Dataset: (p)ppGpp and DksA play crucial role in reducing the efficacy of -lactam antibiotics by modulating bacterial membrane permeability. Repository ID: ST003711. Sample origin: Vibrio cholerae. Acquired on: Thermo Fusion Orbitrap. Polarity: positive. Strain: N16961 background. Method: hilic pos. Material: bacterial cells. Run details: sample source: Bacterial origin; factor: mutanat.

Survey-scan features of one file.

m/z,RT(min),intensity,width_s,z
571.991,1.76,1.2e4,11,-
273.167,1.76,5.5e3,11,-
282.279,1.76,5.0e3,16,-
130.159,1.79,1.9e4,53,-
736.990,1.79,1.8e4,44,-
251.150,1.79,1.3e4,21,-
730.999,1.79,1.0e4,40,-
570.993,1.79,7.7e3,30,-
154.086,1.79,6.8e3,9,-
445.636,1.79,5.2e3,9,-
504.348,1.82,3.6e4,14,2
343.296,1.82,1.3e4,11,-
625.993,1.82,6.8e3,40,-
111.055,1.82,6.7e3,39,-
109.076,1.82,6.0e3,25,-
255.243,1.82,5.3e3,28,-
150.055,1.85,2.4e4,11,-
158.081,1.85,1.5e4,25,-
336.568,1.85,1.1e4,12,-
452.322,1.85,5.4e3,39,-
118.123,1.85,4.7e3,18,-
360.977,1.87,4.0e4,49,-
176.092,1.87,2.5e4,14,-
362.974,1.87,1.8e4,44,-
156.984,1.87,1.4e4,49,-
364.261,1.87,7.4e3,7,-
343.006,1.87,6.2e3,37,-
262.238,1.90,3.2e4,23,-
718.022,1.90,2.6e4,44,-
197.973,1.90,8.8e3,40,-
627.991,1.90,7.3e3,40,-
148.097,1.90,5.8e3,14,-
309.247,1.90,5.1e3,28,-
988.548,1.90,5.0e3,12,-
726.528,1.93,1.5e4,38,-
356.255,1.93,9.3e3,31,-
170.081,1.93,8.8e3,14,-
351.511,1.93,5.7e3,21,-
214.155,1.93,4.6e3,9,-
720.019,1.96,2.3e4,40,-
883.540,1.96,2.2e4,40,-
678.997,1.96,8.4e3,38,-
428.020,1.96,7.9e3,19,-
454.522,1.96,7.8e3,9,-
457.517,1.96,6.3e3,14,-
629.987,1.96,6.1e3,21,-
280.162,1.96,5.2e3,19,-
144.066,1.96,4.7e3,14,-
287.222,1.96,4.7e3,21,-
885.537,1.99,2.1e4,40,-
887.534,1.99,1.1e4,38,-
243.170,1.99,8.0e3,25,-
411.983,1.99,7.9e3,40,-
161.092,1.99,6.4e3,12,-
403.515,1.99,6.4e3,26,-
258.181,1.99,5.7e3,14,-
562.344,1.99,5.7e3,16,-
564.338,1.99,4.9e3,16,-
362.759,2.02,4.0e4,26,2
561.527,2.02,3.6e4,40,-
305.976,2.02,2.1e4,42,-
725.529,2.02,2.0e4,40,-
882.541,2.02,2.0e4,40,-
102.128,2.02,1.5e4,169,-
714.030,2.02,1.2e4,42,-
727.526,2.02,1.0e4,37,1
413.980,2.02,8.8e3,42,-
521.984,2.02,7.8e3,37,-
724.014,2.02,6.2e3,35,-
682.990,2.02,5.9e3,37,-
481.023,2.02,5.3e3,19,-
368.242,2.02,4.5e3,12,-
480.309,2.05,5.3e4,12,1
246.097,2.05,4.5e4,24,1
139.050,2.05,4.2e4,33,-
716.026,2.05,2.3e4,42,-
666.055,2.05,1.3e4,29,-
199.970,2.05,1.1e4,40,-
519.986,2.05,9.4e3,40,-
429.018,2.05,9.3e3,35,-
483.020,2.05,9.0e3,37,-
618.524,2.05,8.5e3,35,-
402.517,2.05,8.3e3,31,-
991.543,2.05,7.5e3,31,1
290.003,2.05,6.2e3,33,-
740.567,2.05,6.2e3,17,-
345.003,2.05,4.7e3,19,-
728.005,2.08,3.7e4,44,-
264.108,2.08,3.0e4,24,-
121.040,2.08,2.4e4,31,-
566.519,2.08,1.8e4,38,-
661.062,2.08,1.2e4,26,-
108.993,2.08,1.0e4,40,-
880.065,2.08,9.5e3,26,-
466.983,2.08,7.7e3,22,-
242.175,2.08,6.5e3,14,-
606.370,2.08,5.8e3,16,-
723.532,2.11,3.3e4,40,-
560.528,2.11,1.9e4,38,-
711.569,2.11,1.4e4,21,-
